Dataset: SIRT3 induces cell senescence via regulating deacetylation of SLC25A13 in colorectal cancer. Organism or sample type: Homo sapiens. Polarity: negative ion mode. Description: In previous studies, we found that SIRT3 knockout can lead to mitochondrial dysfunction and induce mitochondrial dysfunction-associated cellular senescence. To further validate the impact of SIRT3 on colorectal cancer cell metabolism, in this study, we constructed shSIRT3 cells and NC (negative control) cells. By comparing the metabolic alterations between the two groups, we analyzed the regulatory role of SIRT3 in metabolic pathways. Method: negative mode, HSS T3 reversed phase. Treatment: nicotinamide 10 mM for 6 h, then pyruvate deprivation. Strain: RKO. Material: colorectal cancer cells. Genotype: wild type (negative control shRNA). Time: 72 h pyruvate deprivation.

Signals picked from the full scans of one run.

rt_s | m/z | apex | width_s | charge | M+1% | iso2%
73 | 253.049 | 1.3e5 | 5 | - | - | -
74 | 287.051 | 5.5e5 | 14 | - | - | -
74 | 325.043 | 2.4e5 | 7 | - | - | -
74 | 329.061 | 2.1e5 | 8 | - | - | -
74 | 168.989 | 1.9e5 | 11 | - | - | -
74 | 189.869 | 1.4e5 | 14 | - | - | -
74 | 110.023 | 1.3e5 | 5 | - | - | -
75 | 211.872 | 1.4e5 | 12 | - | - | -
76 | 441.680 | 3.6e5 | 6 | - | - | -
76 | 154.917 | 1.3e5 | 12 | - | - | -
77 | 290.087 | 2.0e5 | 7 | - | - | -
78 | 283.901 | 2.7e5 | 25 | - | - | -
78 | 316.844 | 2.5e5 | 13 | - | - | -
78 | 163.023 | 2.3e5 | 20 | - | - | -
78 | 231.862 | 2.1e5 | 13 | - | - | -
78 | 202.070 | 1.9e5 | 22 | - | - | -
78 | 443.677 | 1.8e5 | 8 | - | - | -
78 | 248.076 | 1.7e5 | 27 | - | - | -
78 | 94.028 | 1.3e5 | 24 | - | - | -
79 | 133.017 | 3.3e5 | 7 | - | - | -
79 | 188.861 | 2.4e5 | 28 | - | - | -
79 | 282.865 | 2.3e5 | 7 | - | - | -
79 | 76.010 | 2.1e5 | 15 | - | - | -
79 | 430.956 | 1.2e5 | 6 | - | - | -
80 | 116.927 | 1.0e6 | 19 | - | - | -
80 | 360.969 | 9.5e5 | 29 | - | - | -
80 | 408.975 | 4.2e5 | 8 | - | - | -
80 | 393.043 | 3.3e5 | 10 | - | - | -
80 | 346.975 | 3.2e5 | 9 | - | - | -
80 | 280.103 | 2.4e5 | 12 | - | - | -
80 | 226.905 | 2.2e5 | 8 | - | - | -
80 | 320.886 | 2.1e5 | 7 | - | - | -
80 | 227.893 | 2.1e5 | 9 | - | - | -
80 | 399.008 | 2.0e5 | 20 | - | - | -
80 | 224.910 | 1.8e5 | 9 | - | - | -
80 | 133.062 | 1.6e5 | 11 | - | - | -
80 | 484.060 | 1.6e5 | 7 | - | - | -
80 | 344.866 | 1.6e5 | 9 | - | - | -
80 | 284.864 | 1.5e5 | 6 | - | - | -
80 | 170.943 | 1.4e5 | 7 | - | - | -
